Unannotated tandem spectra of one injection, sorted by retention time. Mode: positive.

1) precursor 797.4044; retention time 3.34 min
pic 169.0943 / 14; pic 203.1016 / 52; pic 215.1378 / 25; pic 268.1620 / 22; pic 274.1354 / 18;
pic 286.1727 / 15; pic 326.1697 / 21; pic 357.2102 / 21; pic 379.1971 / 14; pic 397.2059 / 52;
pic 415.2173 / 61; pic 468.2486 / 29; pic 482.2932 / 15; pic 486.2553 / 45; pic 500.3079 / 19;
pic 510.2897 / 17; pic 528.3015 / 50; pic 571.3493 / 16; pic 581.3304 / 32; pic 583.2723 / 77;
pic 584.2816 / 13; pic 599.3390 / 100

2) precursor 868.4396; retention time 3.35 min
pic 169.0941 / 5; pic 186.1213 / 3; pic 215.1376 / 13; pic 258.1065 / 3; pic 268.1644 / 17;
pic 269.1696 / 3; pic 339.2028 / 3; pic 387.1508 / 10; pic 441.1942 / 4; pic 454.2278 / 7;
pic 468.2495 / 5; pic 482.2971 / 18; pic 483.2990 / 6; pic 525.2621 / 5; pic 555.2369 / 13;
pic 626.3142 / 13; pic 627.3143 / 4; pic 636.2999 / 5; pic 654.3086 / 100; pic 655.3125 / 35;
pic 656.3188 / 9; pic 868.4396 / 28

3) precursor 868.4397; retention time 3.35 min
pic 169.0965 / 12; pic 201.0866 / 5; pic 215.1379 / 17; pic 240.1733 / 6; pic 268.1649 / 27;
pic 314.2073 / 6; pic 339.2057 / 5; pic 387.1504 / 9; pic 441.1919 / 5; pic 454.2296 / 7;
pic 468.2449 / 7; pic 482.2956 / 17; pic 483.2998 / 6; pic 525.2639 / 6; pic 555.2428 / 17;
pic 626.3174 / 15; pic 627.3133 / 6; pic 636.2956 / 5; pic 654.3091 / 100; pic 655.3122 / 35;
pic 656.3195 / 7; pic 868.4412 / 25

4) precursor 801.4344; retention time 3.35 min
pic 203.1019 / 63; pic 243.1332 / 15; pic 274.1371 / 23; pic 286.1736 / 28; pic 314.1705 / 15;
pic 326.1693 / 18; pic 344.1791 / 17; pic 357.2138 / 18; pic 397.2067 / 56; pic 398.2120 / 13;
pic 415.2166 / 65; pic 468.2462 / 28; pic 486.2567 / 55; pic 487.2601 / 15; pic 500.3078 / 15;
pic 528.3008 / 65; pic 529.3054 / 15; pic 571.3458 / 18; pic 581.3295 / 30; pic 599.3400 / 100;
pic 600.3420 / 43; pic 801.4366 / 14

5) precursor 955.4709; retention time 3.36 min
pic 169.0974 / 4; pic 201.1227 / 10; pic 204.0852 / 4; pic 215.1350 / 15; pic 268.1659 / 16;
pic 288.1164 / 7; pic 387.1519 / 4; pic 474.1852 / 21; pic 475.1836 / 4; pic 482.2984 / 36;
pic 483.3020 / 12; pic 642.2762 / 13; pic 643.2715 / 6; pic 654.2956 / 4; pic 713.3448 / 11;
pic 723.3362 / 9; pic 724.3307 / 4; pic 741.2430 / 4; pic 741.3392 / 100; pic 742.3498 / 40;
pic 743.3454 / 11; pic 955.4669 / 36

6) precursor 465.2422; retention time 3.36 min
pic 86.0972 / 29; pic 110.0722 / 14; pic 116.0722 / 17; pic 120.0795 / 24; pic 129.1013 / 32;
pic 136.0765 / 61; pic 147.1140 / 15; pic 175.1158 / 43; pic 185.1638 / 100; pic 187.1077 / 13;
pic 187.1461 / 17; pic 201.0888 / 13; pic 213.1591 / 33; pic 217.0791 / 25; pic 229.1522 / 44;
pic 243.1324 / 14; pic 244.1625 / 28; pic 251.1016 / 26; pic 279.0963 / 14; pic 299.1334 / 17;
pic 321.1571 / 31; pic 338.1765 / 14

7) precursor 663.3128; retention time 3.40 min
pic 136.0747 / 11; pic 175.1140 / 10; pic 187.1051 / 13; pic 202.0811 / 15; pic 215.1382 / 10;
pic 257.1245 / 18; pic 275.1361 / 11; pic 285.1191 / 25; pic 303.1304 / 23; pic 361.1752 / 16;
pic 383.2245 / 18; pic 386.1646 / 37; pic 404.1782 / 15; pic 459.2175 / 14; pic 499.2013 / 11;
pic 517.2037 / 13; pic 535.2142 / 25; pic 628.3395 / 100; pic 629.3387 / 27; pic 660.3612 / 14;
pic 661.3538 / 12; pic 663.3222 / 14

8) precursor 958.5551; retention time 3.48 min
pic 148.1208 / 2; pic 187.1096 / 4; pic 204.0872 / 3; pic 207.0648 / 2; pic 209.0654 / 2;
pic 215.1391 / 2; pic 242.1529 / 2; pic 300.1488 / 2; pic 340.1816 / 2; pic 447.2562 / 4;
pic 512.3146 / 2; pic 543.2751 / 4; pic 557.2838 / 3; pic 631.3822 / 2; pic 681.3509 / 2;
pic 705.3833 / 2; pic 741.3542 / 3; pic 770.4064 / 5; pic 794.4439 / 2; pic 941.5525 / 2;
pic 956.5089 / 6; pic 958.5567 / 100

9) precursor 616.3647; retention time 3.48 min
pic 129.1043 / 11; pic 136.0743 / 11; pic 143.1192 / 28; pic 171.1111 / 45; pic 187.0710 / 8;
pic 198.0895 / 9; pic 200.1362 / 8; pic 201.1210 / 13; pic 209.0945 / 17; pic 215.1382 / 100;
pic 216.1202 / 8; pic 216.1408 / 22; pic 228.1341 / 22; pic 229.1262 / 13; pic 258.1454 / 8;
pic 270.1805 / 27; pic 271.1812 / 10; pic 276.1541 / 9; pic 300.1512 / 12; pic 313.2217 / 20;
pic 368.1934 / 12; pic 386.2069 / 11

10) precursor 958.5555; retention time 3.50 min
pic 212.0984 / 5; pic 213.1205 / 6; pic 215.1345 / 6; pic 226.1091 / 5; pic 233.1530 / 5;
pic 297.0878 / 5; pic 300.1590 / 7; pic 446.2070 / 8; pic 447.1956 / 5; pic 447.2573 / 5;
pic 495.2424 / 4; pic 553.2498 / 5; pic 557.2961 / 6; pic 573.3989 / 6; pic 589.2818 / 5;
pic 621.3688 / 5; pic 656.3519 / 7; pic 665.3432 / 5; pic 730.8571 / 4; pic 955.5123 / 5;
pic 956.4852 / 4; pic 958.5578 / 100

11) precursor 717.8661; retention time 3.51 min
pic 186.0865 / 100; pic 187.0923 / 13; pic 187.1109 / 16; pic 190.0427 / 13; pic 208.0609 / 21;
pic 217.1171 / 18; pic 229.1564 / 37; pic 231.1060 / 14; pic 243.1056 / 14; pic 243.1387 / 12;
pic 244.1350 / 13; pic 266.1316 / 13; pic 299.1697 / 47; pic 313.1476 / 13; pic 352.0989 / 17;
pic 450.2145 / 13; pic 460.2316 / 12; pic 491.2299 / 17; pic 569.2791 / 13; pic 698.2897 / 13;
pic 715.3965 / 26; pic 717.8692 / 31

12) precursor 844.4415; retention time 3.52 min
pic 215.1367 / 15; pic 227.0996 / 26; pic 229.1522 / 15; pic 288.1550 / 13; pic 314.1313 / 22;
pic 314.1755 / 12; pic 331.1968 / 28; pic 355.1606 / 51; pic 468.2468 / 34; pic 469.2527 / 18;
pic 555.2679 / 18; pic 557.2915 / 100; pic 558.2964 / 41; pic 626.3085 / 14; pic 642.3074 / 29;
pic 643.3232 / 15; pic 644.3331 / 39; pic 645.3278 / 16; pic 755.4012 / 24; pic 756.3973 / 12;
pic 842.4413 / 13; pic 844.4424 / 87

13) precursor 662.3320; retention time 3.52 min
pic 116.0708 / 5; pic 136.0728 / 4; pic 143.0939 / 3; pic 177.0529 / 4; pic 187.1054 / 4;
pic 197.1262 / 4; pic 200.1417 / 5; pic 201.0867 / 8; pic 201.1230 / 7; pic 208.0599 / 4;
pic 217.1147 / 4; pic 229.1181 / 12; pic 229.1535 / 100; pic 230.1524 / 11; pic 243.1317 / 3;
pic 244.0940 / 4; pic 330.1685 / 3; pic 530.2535 / 4; pic 575.2712 / 3; pic 659.3416 / 4;
pic 660.3505 / 4; pic 662.3399 / 9

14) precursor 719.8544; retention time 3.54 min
pic 173.1261 / 14; pic 175.1194 / 12; pic 201.1213 / 24; pic 240.1332 / 8; pic 244.1319 / 8;
pic 285.1172 / 7; pic 315.1678 / 12; pic 361.1804 / 24; pic 386.1651 / 7; pic 388.2183 / 8;
pic 398.2021 / 18; pic 416.2123 / 15; pic 499.2490 / 14; pic 517.2595 / 12; pic 531.2883 / 8;
pic 534.2600 / 7; pic 535.2176 / 7; pic 628.3404 / 100; pic 629.3427 / 31; pic 630.2932 / 10;
pic 648.3001 / 14; pic 719.8524 / 59

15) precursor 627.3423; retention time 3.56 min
pic 136.0771 / 9; pic 187.1086 / 10; pic 201.1225 / 9; pic 213.1215 / 13; pic 215.1396 / 71;
pic 216.1417 / 15; pic 217.1165 / 15; pic 243.1316 / 100; pic 244.1396 / 12; pic 249.1274 / 9;
pic 326.1295 / 9; pic 329.1454 / 8; pic 342.2046 / 9; pic 346.1490 / 15; pic 399.2184 / 9;
pic 429.2452 / 9; pic 457.2306 / 8; pic 473.2740 / 10; pic 624.0317 / 28; pic 625.3149 / 8;
pic 625.3704 / 10; pic 627.3457 / 12

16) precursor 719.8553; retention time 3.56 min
pic 173.1297 / 15; pic 186.0855 / 14; pic 201.1231 / 34; pic 203.1038 / 15; pic 213.1199 / 15;
pic 229.1540 / 18; pic 240.1378 / 12; pic 244.1280 / 15; pic 285.1204 / 16; pic 292.1249 / 15;
pic 293.1283 / 12; pic 352.1026 / 14; pic 361.1805 / 25; pic 398.2015 / 17; pic 416.2124 / 15;
pic 500.2509 / 11; pic 575.8334 / 19; pic 628.3481 / 100; pic 629.3424 / 30; pic 630.3027 / 15;
pic 648.2937 / 13; pic 719.8615 / 29

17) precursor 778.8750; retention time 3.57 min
pic 101.0746 / 27; pic 110.0601 / 15; pic 186.1223 / 16; pic 214.1195 / 20; pic 216.0633 / 73;
pic 250.1133 / 20; pic 278.1131 / 21; pic 282.0774 / 16; pic 295.1375 / 24; pic 370.1393 / 16;
pic 398.1330 / 44; pic 406.1726 / 100; pic 407.1805 / 16; pic 511.2179 / 99; pic 512.2170 / 29;
pic 576.3349 / 24; pic 668.3729 / 51; pic 692.8730 / 23; pic 693.3643 / 16; pic 775.3992 / 27;
pic 776.3900 / 18; pic 778.8719 / 85

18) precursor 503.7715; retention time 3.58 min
pic 86.0977 / 12; pic 129.1031 / 11; pic 136.0760 / 100; pic 137.0788 / 13; pic 141.0994 / 6;
pic 169.0962 / 9; pic 171.1127 / 14; pic 172.0727 / 7; pic 175.1116 / 6; pic 185.0914 / 6;
pic 187.1066 / 6; pic 197.1294 / 8; pic 199.1804 / 8; pic 201.1227 / 8; pic 212.1016 / 23;
pic 215.1396 / 11; pic 229.1501 / 6; pic 243.1331 / 12; pic 260.1193 / 6; pic 294.1809 / 14;
pic 359.1678 / 10; pic 423.3159 / 8

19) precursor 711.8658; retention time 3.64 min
pic 185.1647 / 12; pic 213.1574 / 10; pic 229.1532 / 100; pic 230.1571 / 13; pic 328.1872 / 6;
pic 328.2216 / 3; pic 680.3690 / 2; pic 711.8724 / 5

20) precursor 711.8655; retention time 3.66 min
pic 86.0974 / 2; pic 185.1639 / 19; pic 187.1065 / 2; pic 208.0603 / 2; pic 213.1594 / 12;
pic 229.1536 / 100; pic 230.1579 / 11; pic 328.1857 / 5; pic 711.8672 / 4

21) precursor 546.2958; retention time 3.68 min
pic 120.0834 / 42; pic 129.1026 / 39; pic 175.0904 / 31; pic 185.1265 / 25; pic 187.1042 / 35;
pic 187.1444 / 26; pic 197.0919 / 32; pic 199.1815 / 48; pic 201.1185 / 36; pic 214.1195 / 100;
pic 217.1343 / 26; pic 227.1742 / 46; pic 229.1172 / 38; pic 229.1500 / 29; pic 263.1390 / 32;
pic 266.1474 / 26; pic 286.1482 / 23; pic 304.0991 / 23; pic 314.1712 / 31; pic 343.2069 / 23;
pic 389.1822 / 22; pic 405.2140 / 27

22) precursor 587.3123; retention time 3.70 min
pic 129.1047 / 20; pic 136.0737 / 16; pic 162.0574 / 22; pic 173.0928 / 17; pic 185.1624 / 14;
pic 187.1477 / 19; pic 188.0371 / 36; pic 190.0486 / 18; pic 200.1411 / 14; pic 201.1220 / 15;
pic 213.1548 / 16; pic 215.1366 / 100; pic 216.1397 / 15; pic 222.0731 / 26; pic 229.1544 / 27;
pic 243.1314 / 22; pic 244.0937 / 19; pic 245.1269 / 14; pic 247.1101 / 61; pic 310.1741 / 14;
pic 343.1683 / 15; pic 357.1815 / 15

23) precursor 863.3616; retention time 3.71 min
pic 147.1118 / 29; pic 207.0632 / 20; pic 234.1458 / 32; pic 263.1393 / 13; pic 274.1221 / 39;
pic 284.0942 / 14; pic 302.1132 / 57; pic 303.1161 / 13; pic 335.0960 / 14; pic 352.0999 / 13;
pic 359.1313 / 76; pic 360.1371 / 24; pic 420.2240 / 46; pic 494.1988 / 20; pic 522.1928 / 26;
pic 548.2813 / 12; pic 579.2264 / 19; pic 795.2894 / 21; pic 859.4589 / 14; pic 860.4481 / 12;
pic 861.4057 / 17; pic 863.3657 / 100

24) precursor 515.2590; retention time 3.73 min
pic 104.0541 / 19; pic 120.0815 / 23; pic 129.1027 / 6; pic 130.0662 / 5; pic 171.1113 / 7;
pic 191.1150 / 7; pic 199.1052 / 7; pic 201.1236 / 5; pic 206.0988 / 22; pic 207.1053 / 6;
pic 215.1383 / 8; pic 229.1539 / 8; pic 248.1601 / 19; pic 251.1199 / 100; pic 252.1226 / 19;
pic 279.1161 / 29; pic 285.1496 / 9; pic 288.1430 / 6; pic 300.1563 / 8; pic 350.1530 / 8;
pic 446.2621 / 47; pic 447.2634 / 8

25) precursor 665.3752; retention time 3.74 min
pic 104.0534 / 18; pic 116.0680 / 18; pic 120.0821 / 21; pic 129.0996 / 18; pic 136.0751 / 22;
pic 173.1263 / 16; pic 201.1242 / 58; pic 203.1012 / 47; pic 215.1383 / 46; pic 219.1316 / 51;
pic 227.1712 / 18; pic 228.1308 / 17; pic 229.1188 / 100; pic 229.1517 / 59; pic 230.1532 / 27;
pic 231.0959 / 26; pic 247.1131 / 44; pic 258.1391 / 30; pic 263.1389 / 22; pic 435.1816 / 19;
pic 603.3129 / 25; pic 663.3129 / 34

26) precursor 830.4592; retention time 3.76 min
pic 187.1070 / 42; pic 229.1521 / 100; pic 230.1602 / 19; pic 270.1422 / 55; pic 291.1668 / 18;
pic 300.1514 / 30; pic 319.1580 / 32; pic 328.1848 / 26; pic 350.1685 / 36; pic 371.1873 / 39;
pic 399.2232 / 58; pic 413.2391 / 36; pic 468.2472 / 20; pic 484.2752 / 20; pic 484.3009 / 29;
pic 501.2270 / 17; pic 512.3117 / 35; pic 513.2931 / 19; pic 534.2672 / 28; pic 647.3398 / 31;
pic 713.3859 / 21; pic 830.4684 / 51

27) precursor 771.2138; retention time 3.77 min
pic 116.0711 / 10; pic 129.1007 / 9; pic 171.1137 / 13; pic 207.0645 / 100; pic 207.1154 / 10;
pic 208.0620 / 10; pic 211.1409 / 12; pic 213.1274 / 10; pic 215.1361 / 17; pic 226.0858 / 9;
pic 227.0627 / 10; pic 229.1204 / 17; pic 229.1523 / 24; pic 231.1671 / 9; pic 263.1414 / 29;
pic 277.1212 / 9; pic 312.1679 / 9; pic 349.0649 / 12; pic 352.0948 / 10; pic 367.0905 / 11;
pic 369.1129 / 21; pic 493.1260 / 10

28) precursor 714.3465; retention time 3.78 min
pic 120.0818 / 41; pic 136.0758 / 60; pic 177.1008 / 22; pic 187.1439 / 98; pic 188.1459 / 12;
pic 205.0960 / 38; pic 215.1374 / 100; pic 216.1409 / 12; pic 221.0926 / 22; pic 262.1184 / 13;
pic 280.1290 / 34; pic 317.1848 / 15; pic 337.1497 / 13; pic 340.1649 / 17; pic 368.1595 / 27;
pic 378.2008 / 19; pic 425.1818 / 12; pic 435.2219 / 33; pic 500.2128 / 51; pic 554.2950 / 13;
pic 582.2904 / 13; pic 714.3447 / 18

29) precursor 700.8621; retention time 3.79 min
pic 136.0744 / 16; pic 211.1452 / 8; pic 213.1240 / 10; pic 215.1357 / 13; pic 227.0964 / 8;
pic 228.1316 / 15; pic 229.1537 / 100; pic 230.1583 / 10; pic 231.1668 / 11; pic 245.0803 / 12;
pic 250.1592 / 8; pic 261.1238 / 24; pic 316.1826 / 14; pic 327.2027 / 20; pic 352.0963 / 8;
pic 357.1804 / 10; pic 376.1860 / 54; pic 377.1848 / 11; pic 471.2480 / 12; pic 501.2943 / 9;
pic 698.3386 / 9; pic 699.3420 / 10

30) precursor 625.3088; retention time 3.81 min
pic 120.0819 / 4; pic 136.0775 / 3; pic 201.1249 / 3; pic 204.0828 / 3; pic 215.1390 / 3;
pic 222.0957 / 5; pic 251.1413 / 3; pic 263.1375 / 6; pic 281.1492 / 5; pic 299.1617 / 4;
pic 317.0628 / 4; pic 317.1688 / 3; pic 335.1800 / 4; pic 393.9679 / 5; pic 415.9764 / 4;
pic 455.9855 / 4; pic 477.9803 / 4; pic 540.0075 / 12; pic 541.0035 / 4; pic 558.0135 / 4;
pic 622.0283 / 100; pic 623.0308 / 28

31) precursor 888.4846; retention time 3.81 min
pic 213.1243 / 7; pic 217.1188 / 13; pic 233.1449 / 8; pic 235.1076 / 9; pic 263.0988 / 8;
pic 268.1715 / 7; pic 300.1832 / 8; pic 320.1237 / 10; pic 350.1334 / 12; pic 387.2241 / 100;
pic 388.2218 / 15; pic 389.1896 / 8; pic 401.2049 / 8; pic 403.1983 / 10; pic 458.2583 / 8;
pic 474.2739 / 8; pic 502.2725 / 19; pic 520.2329 / 10; pic 587.3085 / 7; pic 764.3325 / 7;
pic 782.3351 / 8; pic 783.3289 / 8

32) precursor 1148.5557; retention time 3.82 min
pic 147.1139 / 7; pic 177.0573 / 6; pic 207.0632 / 11; pic 229.1498 / 6; pic 263.1458 / 11;
pic 336.1078 / 8; pic 375.1440 / 7; pic 557.2970 / 7; pic 558.2163 / 7; pic 618.2340 / 7;
pic 693.3159 / 17; pic 756.3425 / 18; pic 822.3538 / 7; pic 823.3801 / 9; pic 884.4163 / 22;
pic 885.3946 / 6; pic 935.3906 / 12; pic 935.4547 / 9; pic 936.4384 / 8; pic 1031.4843 / 8;
pic 1033.4860 / 8; pic 1148.5558 / 100

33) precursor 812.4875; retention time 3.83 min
pic 159.0918 / 20; pic 177.0544 / 19; pic 215.1385 / 79; pic 229.1567 / 35; pic 254.1467 / 20;
pic 263.1468 / 17; pic 285.1577 / 19; pic 314.2061 / 18; pic 341.2122 / 19; pic 342.2057 / 18;
pic 368.1856 / 26; pic 453.2767 / 18; pic 467.2645 / 54; pic 468.2654 / 24; pic 481.2774 / 21;
pic 485.2679 / 49; pic 570.3622 / 41; pic 580.3455 / 79; pic 581.3502 / 35; pic 598.3521 / 100;
pic 599.3563 / 27; pic 812.4991 / 35

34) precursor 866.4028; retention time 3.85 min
pic 120.0815 / 4; pic 147.1095 / 3; pic 159.0906 / 5; pic 229.1446 / 5; pic 261.1173 / 4;
pic 263.1071 / 5; pic 298.1595 / 4; pic 333.1929 / 21; pic 376.1529 / 4; pic 433.1719 / 6;
pic 434.2327 / 5; pic 444.2068 / 3; pic 491.2624 / 10; pic 492.2654 / 4; pic 516.2093 / 10;
pic 534.2214 / 8; pic 535.2213 / 4; pic 557.2823 / 4; pic 606.2903 / 4; pic 656.3631 / 6;
pic 864.4417 / 5; pic 866.4020 / 100

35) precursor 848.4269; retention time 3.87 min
pic 193.0808 / 8; pic 200.1375 / 7; pic 203.1043 / 7; pic 215.1364 / 9; pic 228.0570 / 28;
pic 229.1574 / 9; pic 292.1284 / 8; pic 318.1814 / 8; pic 328.1850 / 15; pic 350.0943 / 7;
pic 429.1984 / 27; pic 443.2139 / 51; pic 444.2222 / 13; pic 487.2484 / 13; pic 496.2809 / 9;
pic 514.2793 / 26; pic 524.2672 / 10; pic 542.2809 / 100; pic 543.2806 / 31; pic 844.4545 / 7;
pic 845.4714 / 9; pic 846.4261 / 13

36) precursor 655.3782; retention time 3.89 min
pic 130.0535 / 23; pic 143.1175 / 16; pic 147.0779 / 100; pic 148.0787 / 16; pic 171.1108 / 31;
pic 201.1252 / 30; pic 212.1024 / 64; pic 215.1427 / 26; pic 229.1546 / 16; pic 251.1035 / 30;
pic 260.1594 / 53; pic 279.0981 / 32; pic 296.1958 / 26; pic 314.2022 / 17; pic 325.1881 / 44;
pic 408.1437 / 32; pic 409.1505 / 16; pic 454.2286 / 29; pic 471.2572 / 87; pic 472.2552 / 35;
pic 584.3435 / 22; pic 627.3383 / 16

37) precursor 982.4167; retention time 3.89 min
pic 150.0580 / 16; pic 258.1062 / 20; pic 300.1562 / 19; pic 329.1429 / 10; pic 389.1511 / 12;
pic 390.1332 / 13; pic 392.1456 / 19; pic 405.1757 / 16; pic 407.1601 / 41; pic 408.1593 / 20;
pic 419.2275 / 18; pic 519.1727 / 12; pic 536.1933 / 16; pic 576.2693 / 24; pic 577.2704 / 16;
pic 594.3083 / 10; pic 704.3339 / 28; pic 833.3708 / 43; pic 834.3985 / 14; pic 965.3856 / 10;
pic 979.5097 / 11; pic 982.4248 / 100

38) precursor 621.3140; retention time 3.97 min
pic 116.0690 / 7; pic 120.0819 / 11; pic 171.1101 / 10; pic 218.1036 / 20; pic 229.1545 / 16;
pic 233.1634 / 7; pic 263.1360 / 21; pic 313.1742 / 9; pic 331.1834 / 17; pic 331.9544 / 13;
pic 341.2186 / 9; pic 351.9586 / 7; pic 359.1785 / 10; pic 393.9684 / 21; pic 413.9735 / 14;
pic 415.9736 / 20; pic 455.9890 / 17; pic 475.9952 / 15; pic 477.9884 / 41; pic 540.0048 / 100;
pic 541.0062 / 12; pic 558.0152 / 31

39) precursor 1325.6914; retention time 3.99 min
pic 208.0658 / 7; pic 213.1275 / 6; pic 258.1448 / 5; pic 274.0952 / 7; pic 334.0938 / 8;
pic 336.1180 / 7; pic 441.1157 / 5; pic 482.2934 / 16; pic 511.1774 / 7; pic 562.2377 / 5;
pic 593.1422 / 6; pic 688.7360 / 6; pic 696.4198 / 6; pic 826.3965 / 6; pic 844.3082 / 6;
pic 844.4130 / 24; pic 845.4177 / 7; pic 1012.5093 / 6; pic 1111.5676 / 28; pic 1112.5746 / 14;
pic 1322.9065 / 5; pic 1325.6855 / 100

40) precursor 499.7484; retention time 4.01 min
pic 86.0978 / 6; pic 116.0738 / 4; pic 129.0993 / 4; pic 136.0761 / 14; pic 141.1009 / 4;
pic 147.1129 / 11; pic 156.1000 / 4; pic 183.1111 / 7; pic 187.1442 / 3; pic 201.1223 / 100;
pic 202.1256 / 10; pic 208.1432 / 3; pic 217.0822 / 11; pic 229.1177 / 19; pic 229.1559 / 4;
pic 230.1121 / 5; pic 251.0983 / 4; pic 278.1525 / 12; pic 322.2123 / 4; pic 380.1455 / 19;
pic 490.7460 / 3; pic 493.2307 / 7

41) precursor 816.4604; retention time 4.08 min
pic 203.0993 / 9; pic 203.1388 / 13; pic 207.0636 / 16; pic 229.1581 / 26; pic 243.1323 / 10;
pic 249.1508 / 10; pic 300.1546 / 9; pic 356.2164 / 11; pic 469.3030 / 8; pic 486.2559 / 38;
pic 487.2593 / 9; pic 553.3333 / 56; pic 554.3324 / 10; pic 557.3438 / 9; pic 585.3241 / 100;
pic 586.3272 / 53; pic 587.3221 / 10; pic 797.4435 / 9; pic 813.4081 / 11; pic 813.4790 / 33;
pic 814.4863 / 21; pic 816.4528 / 19

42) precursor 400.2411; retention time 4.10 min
pic 112.0883 / 6; pic 120.0812 / 100; pic 143.1189 / 60; pic 157.0982 / 30; pic 167.0827 / 9;
pic 171.1107 / 20; pic 172.1101 / 10; pic 173.1292 / 25; pic 175.1187 / 17; pic 185.0923 / 44;
pic 186.0932 / 6; pic 199.1074 / 6; pic 201.1223 / 15; pic 212.1402 / 8; pic 217.1311 / 10;
pic 219.1474 / 11; pic 255.1438 / 24; pic 271.1825 / 7; pic 272.1706 / 18; pic 280.1647 / 9;
pic 298.1758 / 9; pic 329.1972 / 7

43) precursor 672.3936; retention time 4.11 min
pic 86.0972 / 42; pic 143.1229 / 20; pic 171.1118 / 28; pic 185.1268 / 29; pic 187.0744 / 31;
pic 215.1434 / 20; pic 242.1527 / 46; pic 243.1463 / 25; pic 244.0946 / 57; pic 245.0976 / 20;
pic 286.1440 / 42; pic 329.1418 / 19; pic 329.1925 / 65; pic 357.1902 / 96; pic 358.1814 / 20;
pic 382.2205 / 30; pic 383.2035 / 24; pic 400.2337 / 47; pic 428.2281 / 100; pic 513.3259 / 25;
pic 541.3141 / 52; pic 542.3309 / 22

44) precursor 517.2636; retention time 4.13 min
pic 86.0971 / 46; pic 120.0793 / 45; pic 136.0776 / 100; pic 143.1174 / 60; pic 155.0797 / 21;
pic 171.1070 / 48; pic 187.1451 / 36; pic 197.1301 / 22; pic 201.0931 / 29; pic 201.1311 / 25;
pic 208.0576 / 20; pic 215.1380 / 62; pic 227.1373 / 19; pic 233.1484 / 77; pic 234.1573 / 20;
pic 270.1251 / 31; pic 284.1983 / 65; pic 346.2415 / 28; pic 385.2429 / 29; pic 398.1658 / 19;
pic 462.2750 / 26; pic 512.3128 / 21

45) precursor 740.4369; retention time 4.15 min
pic 86.0961 / 26; pic 189.1199 / 59; pic 212.1022 / 36; pic 242.1504 / 27; pic 296.1845 / 49;
pic 299.1695 / 24; pic 300.1586 / 23; pic 317.1822 / 71; pic 325.1818 / 39; pic 385.2307 / 31;
pic 385.2600 / 29; pic 453.2415 / 74; pic 454.2485 / 24; pic 513.2886 / 29; pic 524.2637 / 26;
pic 641.3549 / 99; pic 641.3779 / 100; pic 642.3672 / 38; pic 681.8962 / 24; pic 726.4279 / 54;
pic 727.4044 / 30; pic 727.4500 / 27

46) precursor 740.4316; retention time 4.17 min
pic 86.0975 / 18; pic 189.1237 / 74; pic 200.1033 / 27; pic 201.1263 / 31; pic 242.1496 / 36;
pic 296.1989 / 34; pic 299.1728 / 53; pic 300.1528 / 39; pic 317.1812 / 65; pic 325.1854 / 31;
pic 385.2473 / 28; pic 430.2659 / 20; pic 453.2471 / 71; pic 454.2454 / 19; pic 462.2708 / 29;
pic 480.2762 / 20; pic 513.3127 / 21; pic 524.2837 / 27; pic 566.3395 / 20; pic 641.3635 / 100;
pic 642.3751 / 44; pic 726.4176 / 57

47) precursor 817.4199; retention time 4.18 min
pic 126.0220 / 9; pic 177.0557 / 9; pic 178.0482 / 7; pic 213.1234 / 7; pic 229.1489 / 9;
pic 244.1644 / 7; pic 355.2613 / 6; pic 373.1947 / 11; pic 462.2675 / 51; pic 463.2702 / 16;
pic 470.2518 / 9; pic 471.2553 / 6; pic 480.2784 / 100; pic 481.2873 / 22; pic 482.2857 / 14;
pic 486.2660 / 13; pic 498.2888 / 33; pic 499.2902 / 23; pic 516.2939 / 10; pic 517.2464 / 15;
pic 617.3141 / 6; pic 632.3359 / 6

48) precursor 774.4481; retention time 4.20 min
pic 126.0207 / 5; pic 337.2516 / 4; pic 462.2667 / 21; pic 463.2724 / 7; pic 480.2766 / 100;
pic 481.2795 / 30; pic 482.2786 / 9; pic 498.2854 / 24; pic 499.2939 / 6; pic 516.2960 / 8;
pic 517.3016 / 2

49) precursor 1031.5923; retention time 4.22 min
pic 126.0217 / 5; pic 337.2473 / 2; pic 355.2683 / 2; pic 462.2167 / 13; pic 462.2900 / 18;
pic 463.2228 / 5; pic 463.2938 / 7; pic 480.2305 / 58; pic 480.3002 / 100; pic 481.2318 / 19;
pic 481.3027 / 29; pic 482.2268 / 5; pic 482.3067 / 8; pic 498.3156 / 27; pic 499.2346 / 4;
pic 499.3156 / 9; pic 500.2961 / 2; pic 516.3177 / 8; pic 517.3340 / 4; pic 1031.5879 / 6

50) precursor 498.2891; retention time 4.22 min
pic 105.0733 / 14; pic 119.0899 / 13; pic 126.0231 / 100; pic 133.1068 / 12; pic 145.1130 / 12;
pic 147.1188 / 24; pic 159.1199 / 33; pic 161.1377 / 14; pic 173.1378 / 18; pic 175.1436 / 22;
pic 177.1278 / 17; pic 185.1402 / 16; pic 187.1591 / 11; pic 199.1564 / 23; pic 208.0748 / 13;
pic 213.1652 / 18; pic 243.1825 / 12; pic 300.1368 / 12; pic 337.2570 / 39; pic 338.2633 / 20;
pic 355.2746 / 22; pic 462.2911 / 14

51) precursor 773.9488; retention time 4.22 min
pic 126.0240 / 6; pic 337.2509 / 3; pic 355.2645 / 4; pic 462.2684 / 24; pic 463.2691 / 7;
pic 464.2737 / 4; pic 480.2779 / 100; pic 481.2815 / 28; pic 482.2764 / 9; pic 498.2882 / 22;
pic 499.2900 / 5; pic 516.3019 / 7; pic 517.2999 / 3

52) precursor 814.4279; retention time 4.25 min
pic 126.0227 / 9; pic 136.1190 / 6; pic 190.0503 / 5; pic 260.1380 / 5; pic 293.2064 / 6;
pic 381.1032 / 5; pic 440.1580 / 5; pic 462.2692 / 48; pic 463.2785 / 15; pic 464.2639 / 6;
pic 480.2762 / 100; pic 481.2362 / 6; pic 481.2813 / 35; pic 482.2904 / 12; pic 498.2924 / 57;
pic 499.2905 / 21; pic 500.2816 / 6; pic 506.2864 / 5; pic 516.2971 / 19; pic 538.2758 / 7;
pic 596.2560 / 16; pic 812.4253 / 7

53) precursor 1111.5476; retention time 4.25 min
pic 103.0584 / 6; pic 207.0675 / 12; pic 264.0878 / 8; pic 275.1269 / 7; pic 462.2636 / 60;
pic 463.2415 / 7; pic 469.3070 / 7; pic 480.2777 / 100; pic 481.2847 / 30; pic 482.2603 / 7;
pic 482.2948 / 6; pic 496.2762 / 8; pic 498.2904 / 85; pic 499.2871 / 15; pic 500.2950 / 10;
pic 516.3044 / 29; pic 538.2784 / 12; pic 600.3640 / 7; pic 674.2701 / 6; pic 737.0441 / 7;
pic 1031.5627 / 12; pic 1108.5753 / 6

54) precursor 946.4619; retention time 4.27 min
pic 116.0710 / 5; pic 183.0493 / 5; pic 204.0963 / 4; pic 215.1379 / 100; pic 216.1418 / 17;
pic 217.0371 / 5; pic 285.2421 / 5; pic 314.2100 / 12; pic 372.2112 / 4; pic 442.2256 / 4;
pic 462.2516 / 9; pic 480.2761 / 20; pic 481.2720 / 8; pic 482.2733 / 4; pic 498.2845 / 8;
pic 538.2876 / 4; pic 646.3395 / 4; pic 686.3989 / 6; pic 691.3856 / 6; pic 738.3051 / 5;
pic 743.3836 / 5; pic 943.5104 / 6

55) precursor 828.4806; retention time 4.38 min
pic 120.0828 / 19; pic 229.1532 / 100; pic 243.1352 / 26; pic 286.1763 / 59; pic 311.1373 / 54;
pic 312.1461 / 18; pic 356.2147 / 42; pic 357.1758 / 28; pic 368.1613 / 18; pic 385.2391 / 17;
pic 401.2233 / 18; pic 428.2172 / 51; pic 442.1780 / 60; pic 469.3034 / 18; pic 513.2985 / 25;
pic 516.2855 / 20; pic 541.2969 / 57; pic 598.3502 / 31; pic 599.3412 / 24; pic 654.3853 / 27;
pic 826.4791 / 21; pic 828.4807 / 27

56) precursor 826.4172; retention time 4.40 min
pic 120.0778 / 10; pic 127.0885 / 9; pic 136.0748 / 12; pic 155.0817 / 9; pic 203.1228 / 15;
pic 229.1530 / 89; pic 230.1579 / 16; pic 283.1447 / 22; pic 286.1765 / 65; pic 311.1397 / 100;
pic 312.1416 / 20; pic 385.2493 / 21; pic 386.2479 / 11; pic 428.2156 / 9; pic 442.1794 / 58;
pic 443.1826 / 11; pic 485.2589 / 10; pic 513.2643 / 10; pic 516.2864 / 16; pic 541.2520 / 18;
pic 598.2632 / 16; pic 826.4156 / 14

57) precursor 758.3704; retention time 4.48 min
pic 177.0542 / 6; pic 187.1045 / 8; pic 201.1227 / 10; pic 203.1022 / 100; pic 205.1033 / 8;
pic 208.0579 / 5; pic 229.1513 / 6; pic 233.1435 / 6; pic 234.1304 / 5; pic 234.1501 / 5;
pic 246.1449 / 7; pic 250.1143 / 6; pic 276.1323 / 5; pic 286.0999 / 5; pic 293.2120 / 6;
pic 316.1778 / 7; pic 346.1778 / 5; pic 360.2050 / 6; pic 417.1422 / 5; pic 460.2653 / 5;
pic 678.3361 / 5; pic 758.3809 / 11

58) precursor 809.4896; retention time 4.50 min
pic 177.0552 / 22; pic 185.1308 / 14; pic 200.1005 / 59; pic 207.0650 / 38; pic 214.1185 / 20;
pic 244.1626 / 57; pic 314.1504 / 21; pic 327.2017 / 28; pic 357.2520 / 16; pic 385.2222 / 31;
pic 398.2340 / 19; pic 413.2132 / 89; pic 441.2034 / 93; pic 442.2034 / 23; pic 462.2650 / 46;
pic 498.3042 / 39; pic 499.3038 / 20; pic 509.2779 / 28; pic 526.3005 / 100; pic 527.2988 / 32;
pic 633.2643 / 20; pic 809.4852 / 51

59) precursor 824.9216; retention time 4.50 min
pic 187.1064 / 4; pic 201.1187 / 3; pic 203.1020 / 100; pic 204.1037 / 12; pic 215.1334 / 3;
pic 229.1483 / 4; pic 253.1868 / 4; pic 316.1853 / 7; pic 337.2649 / 3; pic 352.1224 / 3;
pic 462.2645 / 14; pic 465.2688 / 3; pic 480.2708 / 12; pic 481.2695 / 6; pic 498.2992 / 6;
pic 516.2889 / 3; pic 518.2848 / 3; pic 538.2794 / 7; pic 723.8583 / 4; pic 798.3203 / 3;
pic 823.4095 / 4; pic 824.9095 / 5

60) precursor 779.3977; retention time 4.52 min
pic 116.0698 / 8; pic 203.1361 / 8; pic 215.1296 / 7; pic 265.1145 / 9; pic 337.2329 / 8;
pic 338.2512 / 12; pic 462.2649 / 100; pic 463.2651 / 32; pic 464.2661 / 12; pic 465.2674 / 11;
pic 480.2794 / 22; pic 481.2887 / 16; pic 482.2467 / 7; pic 498.2875 / 23; pic 499.2928 / 19;
pic 500.2868 / 7; pic 501.2813 / 7; pic 501.3168 / 8; pic 503.2222 / 8; pic 516.2991 / 12;
pic 517.3009 / 7; pic 538.2748 / 14

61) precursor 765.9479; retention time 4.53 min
pic 101.0730 / 5; pic 207.0622 / 4; pic 337.2469 / 6; pic 340.1610 / 5; pic 344.1161 / 4;
pic 373.1928 / 4; pic 376.2006 / 4; pic 462.2642 / 100; pic 463.2655 / 22; pic 464.2835 / 6;
pic 465.2666 / 8; pic 480.2791 / 62; pic 481.2841 / 12; pic 482.2742 / 6; pic 498.2862 / 53;
pic 499.2941 / 18; pic 500.2850 / 10; pic 507.2142 / 5; pic 516.2923 / 25; pic 517.2993 / 18;
pic 526.3177 / 6; pic 538.2876 / 6

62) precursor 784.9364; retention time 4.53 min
pic 116.0694 / 6; pic 186.1115 / 8; pic 204.1216 / 7; pic 337.2555 / 16; pic 462.2092 / 8;
pic 462.2657 / 99; pic 463.2704 / 22; pic 464.2443 / 10; pic 480.2787 / 48; pic 481.2818 / 21;
pic 482.2865 / 7; pic 498.2484 / 9; pic 498.2875 / 36; pic 499.2879 / 26; pic 502.2513 / 7;
pic 516.2912 / 26; pic 520.2698 / 13; pic 538.2780 / 100; pic 539.2814 / 37; pic 540.2741 / 11;
pic 541.2861 / 7; pic 559.2822 / 6

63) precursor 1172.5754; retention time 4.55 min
pic 229.1531 / 100; pic 230.1569 / 21; pic 337.2571 / 5; pic 392.2155 / 19; pic 393.2241 / 4;
pic 462.2681 / 29; pic 463.2792 / 9; pic 480.2768 / 32; pic 481.2767 / 10; pic 498.2392 / 5;
pic 498.2870 / 43; pic 499.2845 / 9; pic 500.2810 / 6; pic 516.2987 / 33; pic 517.3015 / 13;
pic 518.3153 / 5; pic 1014.5758 / 4; pic 1031.5815 / 33; pic 1032.5995 / 15; pic 1033.6021 / 14;
pic 1128.0137 / 4; pic 1129.0027 / 5

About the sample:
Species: Mus musculus
Acquired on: maXis
This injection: material: caecum; background: antibiotic treated (ampicillin, vancomycin, neomycin, metronidazole); method: C18 reverse phase, ESI positive, maXis Impact HD; treatment: gavage of Glycocholic acid; health: healthy; extract: methanol-water (7:3)
Project: Antibiotic Mice All Tissue
